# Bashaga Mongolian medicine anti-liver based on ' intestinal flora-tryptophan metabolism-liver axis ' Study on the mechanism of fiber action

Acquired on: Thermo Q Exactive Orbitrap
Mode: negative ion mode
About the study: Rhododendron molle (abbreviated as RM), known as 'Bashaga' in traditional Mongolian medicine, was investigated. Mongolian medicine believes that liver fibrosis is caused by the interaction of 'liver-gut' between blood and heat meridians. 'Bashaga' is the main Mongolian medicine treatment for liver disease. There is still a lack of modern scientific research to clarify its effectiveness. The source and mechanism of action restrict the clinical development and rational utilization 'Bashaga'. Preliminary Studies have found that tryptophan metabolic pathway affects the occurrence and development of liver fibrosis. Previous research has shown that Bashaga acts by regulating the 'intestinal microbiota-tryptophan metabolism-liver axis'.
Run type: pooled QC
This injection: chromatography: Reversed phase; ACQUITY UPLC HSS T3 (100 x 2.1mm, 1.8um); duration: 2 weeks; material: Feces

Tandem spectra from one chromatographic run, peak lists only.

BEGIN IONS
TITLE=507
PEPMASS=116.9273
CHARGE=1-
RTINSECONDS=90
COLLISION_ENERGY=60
92.3446 2
99.9244 100
100.9244 10
116.9272 15
END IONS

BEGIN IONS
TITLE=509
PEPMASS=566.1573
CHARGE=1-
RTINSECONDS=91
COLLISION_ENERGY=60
61.9870 100
END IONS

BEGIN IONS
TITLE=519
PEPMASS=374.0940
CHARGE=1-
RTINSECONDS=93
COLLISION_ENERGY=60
61.9869 100
END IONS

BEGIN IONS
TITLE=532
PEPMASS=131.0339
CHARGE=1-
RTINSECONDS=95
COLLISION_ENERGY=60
66.9435 39
75.5217 43
79.5970 37
92.3443 100
97.2690 42
103.0382 48
END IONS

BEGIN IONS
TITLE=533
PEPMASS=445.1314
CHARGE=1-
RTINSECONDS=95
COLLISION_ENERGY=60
50.4274 2
52.1077 2
61.9869 100
62.2156 2
66.8963 2
68.3621 3
71.2744 3
71.7112 3
85.5767 3
92.3422 13
99.6205 3
101.5122 2
163.7500 3
168.4671 3
200.7799 3
END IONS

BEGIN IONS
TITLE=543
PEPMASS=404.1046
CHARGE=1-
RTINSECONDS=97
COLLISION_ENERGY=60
61.9869 100
END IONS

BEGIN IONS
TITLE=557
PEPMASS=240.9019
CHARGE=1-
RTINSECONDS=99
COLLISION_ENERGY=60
61.9869 24
103.9188 100
END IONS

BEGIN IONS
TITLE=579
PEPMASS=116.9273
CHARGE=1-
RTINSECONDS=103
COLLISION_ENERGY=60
92.3434 3
99.9244 100
100.9246 12
116.9272 18
END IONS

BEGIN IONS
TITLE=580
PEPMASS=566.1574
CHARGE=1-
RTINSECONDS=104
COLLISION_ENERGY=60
61.9869 100
91.0055 6
122.9374 7
308.6366 6
END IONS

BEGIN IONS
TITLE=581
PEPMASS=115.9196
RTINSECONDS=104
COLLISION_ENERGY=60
97.9296 3
99.9244 100
END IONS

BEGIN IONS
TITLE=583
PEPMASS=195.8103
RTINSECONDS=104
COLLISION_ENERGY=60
61.9869 18
103.9188 100
END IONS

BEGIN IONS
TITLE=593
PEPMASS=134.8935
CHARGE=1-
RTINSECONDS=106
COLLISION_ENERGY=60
54.1366 78
55.3287 80
80.4821 100
98.1362 84
END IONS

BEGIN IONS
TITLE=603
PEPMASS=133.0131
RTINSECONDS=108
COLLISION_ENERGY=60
71.0124 100
72.9916 28
115.0027 20
115.9190 18
END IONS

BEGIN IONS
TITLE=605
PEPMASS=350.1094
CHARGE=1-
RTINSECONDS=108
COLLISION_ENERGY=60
60.8879 68
77.0297 56
87.0074 72
87.9239 82
99.9244 100
146.1815 64
183.9187 74
END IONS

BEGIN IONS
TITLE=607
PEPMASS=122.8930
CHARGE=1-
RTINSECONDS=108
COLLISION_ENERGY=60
51.2260 19
52.7534 21
53.2879 21
63.4382 21
87.9237 100
108.9278 24
115.8922 22
END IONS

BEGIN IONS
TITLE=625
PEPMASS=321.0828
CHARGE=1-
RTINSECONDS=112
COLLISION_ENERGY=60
61.9867 78
90.0408 79
97.9914 76
118.9652 100
144.0138 80
291.2235 79
END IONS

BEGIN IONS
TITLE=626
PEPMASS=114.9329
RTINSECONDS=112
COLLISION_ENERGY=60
74.0233 11
90.0644 10
97.9297 62
99.9244 100
114.9323 16
END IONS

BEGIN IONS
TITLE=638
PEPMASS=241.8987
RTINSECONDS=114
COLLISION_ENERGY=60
61.9869 20
103.9188 100
END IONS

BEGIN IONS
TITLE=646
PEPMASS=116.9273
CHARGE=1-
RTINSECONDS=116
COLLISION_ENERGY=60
99.9243 100
100.9244 9
116.9272 13
END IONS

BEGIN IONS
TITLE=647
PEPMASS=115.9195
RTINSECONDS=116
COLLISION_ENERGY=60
97.9297 3
99.9244 100
END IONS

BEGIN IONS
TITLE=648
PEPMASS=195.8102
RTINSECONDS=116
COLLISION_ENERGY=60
61.9869 19
103.9188 100
END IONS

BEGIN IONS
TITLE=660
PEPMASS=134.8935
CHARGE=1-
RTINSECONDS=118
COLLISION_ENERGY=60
51.0042 78
75.9061 87
79.0390 100
END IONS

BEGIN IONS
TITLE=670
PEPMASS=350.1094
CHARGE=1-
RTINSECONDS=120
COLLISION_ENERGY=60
53.8934 43
56.0782 46
87.0070 83
87.9234 57
99.9246 100
120.0650 46
252.7437 60
275.7844 60
293.8987 57
END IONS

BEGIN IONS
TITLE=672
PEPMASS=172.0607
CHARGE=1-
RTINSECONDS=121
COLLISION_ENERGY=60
57.3069 11
77.0843 12
92.3443 18
99.9243 100
117.3099 13
144.8977 13
END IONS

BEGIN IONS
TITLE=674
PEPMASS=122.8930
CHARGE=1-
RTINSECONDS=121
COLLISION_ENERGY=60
52.0283 45
54.9926 46
79.9848 46
87.9238 100
END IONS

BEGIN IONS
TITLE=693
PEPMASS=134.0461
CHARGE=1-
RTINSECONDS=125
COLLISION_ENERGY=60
65.0130 20
68.0238 3
92.0240 45
107.0349 100
108.0382 2
134.0459 48
END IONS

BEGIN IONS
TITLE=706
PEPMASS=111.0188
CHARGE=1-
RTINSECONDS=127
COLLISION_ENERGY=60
52.5266 12
65.0493 14
68.0128 32
81.6432 15
92.3431 30
111.0188 100
END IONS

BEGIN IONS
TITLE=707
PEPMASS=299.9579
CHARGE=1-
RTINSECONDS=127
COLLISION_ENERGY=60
51.8973 59
68.7460 62
80.1128 58
92.3444 100
95.5260 66
209.0225 69
278.5272 62
295.5458 65
END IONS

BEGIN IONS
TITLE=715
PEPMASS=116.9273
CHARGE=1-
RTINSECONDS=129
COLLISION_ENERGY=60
99.9244 100
100.9245 9
116.9271 15
END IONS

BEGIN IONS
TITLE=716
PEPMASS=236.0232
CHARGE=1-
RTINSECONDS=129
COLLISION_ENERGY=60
55.0081 11
61.9867 55
78.9765 11
79.9558 49
80.9638 100
102.9475 12
104.9667 11
119.1258 11
218.2455 12
END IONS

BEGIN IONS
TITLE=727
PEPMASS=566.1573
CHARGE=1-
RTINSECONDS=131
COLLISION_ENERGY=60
55.4449 6
61.9869 100
99.2155 7
142.5889 7
164.7650 9
165.6477 8
199.2885 7
254.3218 9
END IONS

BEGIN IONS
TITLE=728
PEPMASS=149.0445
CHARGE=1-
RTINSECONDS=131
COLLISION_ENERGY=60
61.9937 13
66.0082 76
75.0072 30
87.9239 18
103.9192 100
105.1097 13
END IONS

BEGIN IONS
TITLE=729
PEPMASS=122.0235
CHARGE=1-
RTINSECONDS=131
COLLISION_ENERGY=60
57.0285 100
65.0023 82
68.0699 90
75.7153 98
100.1420 76
108.7473 85
END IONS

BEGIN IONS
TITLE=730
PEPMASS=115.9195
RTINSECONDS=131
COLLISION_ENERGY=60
99.9244 100
END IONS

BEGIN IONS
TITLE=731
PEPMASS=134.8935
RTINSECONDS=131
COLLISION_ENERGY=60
65.0130 9
77.9541 6
92.0239 48
107.0350 100
127.0520 6
END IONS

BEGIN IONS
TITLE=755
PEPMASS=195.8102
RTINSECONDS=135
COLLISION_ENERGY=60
61.9869 20
103.9188 100
END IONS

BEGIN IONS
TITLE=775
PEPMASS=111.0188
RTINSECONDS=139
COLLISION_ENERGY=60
52.5834 71
92.3439 100
92.3564 79
END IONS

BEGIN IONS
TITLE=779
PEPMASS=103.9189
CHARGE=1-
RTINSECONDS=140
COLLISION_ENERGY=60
75.8220 5
81.1381 7
86.9250 5
87.9239 80
95.6600 5
103.9188 100
END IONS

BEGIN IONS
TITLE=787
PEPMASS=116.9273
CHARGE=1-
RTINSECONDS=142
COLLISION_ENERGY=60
99.9244 100
100.9245 10
116.9272 16
END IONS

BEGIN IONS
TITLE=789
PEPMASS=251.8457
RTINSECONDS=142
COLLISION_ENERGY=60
61.9869 100
82.0394 39
83.9672 45
117.1568 44
138.9706 41
173.8567 50
234.2327 48
248.2472 62
END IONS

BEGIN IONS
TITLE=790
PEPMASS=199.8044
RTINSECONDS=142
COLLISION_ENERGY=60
53.3674 23
57.2160 26
61.9869 100
114.9502 47
116.7120 22
END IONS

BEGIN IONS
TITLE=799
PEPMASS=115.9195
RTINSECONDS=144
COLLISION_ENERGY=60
97.9298 3
99.9244 100
115.9195 2
END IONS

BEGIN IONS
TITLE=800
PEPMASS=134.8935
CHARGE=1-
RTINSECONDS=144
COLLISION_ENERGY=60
65.0131 51
66.0083 20
92.0240 100
93.0273 3
106.0271 4
133.0142 4
END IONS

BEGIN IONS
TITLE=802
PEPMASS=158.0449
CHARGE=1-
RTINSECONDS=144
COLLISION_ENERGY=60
50.0482 5
81.0206 6
82.0285 92
96.0441 100
102.9877 7
128.0341 11
END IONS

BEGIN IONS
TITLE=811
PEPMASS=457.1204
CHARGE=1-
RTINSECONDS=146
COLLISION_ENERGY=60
59.0124 22
61.9867 6
71.0121 10
75.0073 100
79.0344 5
80.9636 6
145.9599 5
218.7555 5
END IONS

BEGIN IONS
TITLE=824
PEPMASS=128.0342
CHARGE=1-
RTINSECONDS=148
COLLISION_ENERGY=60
59.0359 65
64.1545 67
69.4593 72
81.7998 71
83.8140 71
92.3422 97
102.1340 69
104.5922 74
128.0348 100
END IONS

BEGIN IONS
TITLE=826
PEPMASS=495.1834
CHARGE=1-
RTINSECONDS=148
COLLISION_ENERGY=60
58.0285 11
59.0124 100
61.9869 15
68.9734 7
80.8826 6
89.0230 46
100.0390 15
103.9826 7
106.0983 7
136.8678 7
194.8867 7
222.0640 6
END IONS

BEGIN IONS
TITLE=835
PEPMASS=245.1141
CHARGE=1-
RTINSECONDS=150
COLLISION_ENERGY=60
58.0283 17
58.9947 11
59.0126 12
71.0124 13
78.9575 20
79.9560 100
80.9637 81
119.0487 15
168.2041 12
END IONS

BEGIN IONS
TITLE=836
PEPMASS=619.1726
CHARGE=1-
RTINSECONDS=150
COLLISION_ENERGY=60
59.0123 58
70.0055 49
71.8870 54
75.0071 100
144.9612 59
146.1311 54
170.9140 47
592.4543 49
END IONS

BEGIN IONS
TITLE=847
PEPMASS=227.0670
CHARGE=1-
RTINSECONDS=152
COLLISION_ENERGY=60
66.0334 100
79.9557 65
94.0283 32
96.9586 23
99.0378 17
108.0439 28
167.9101 16
END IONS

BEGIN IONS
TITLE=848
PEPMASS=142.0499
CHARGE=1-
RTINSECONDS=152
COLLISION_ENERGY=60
55.0172 33
56.9815 19
58.0282 100
73.7776 19
82.7639 25
92.3436 29
102.5374 28
109.5465 26
114.4926 28
120.3037 21
END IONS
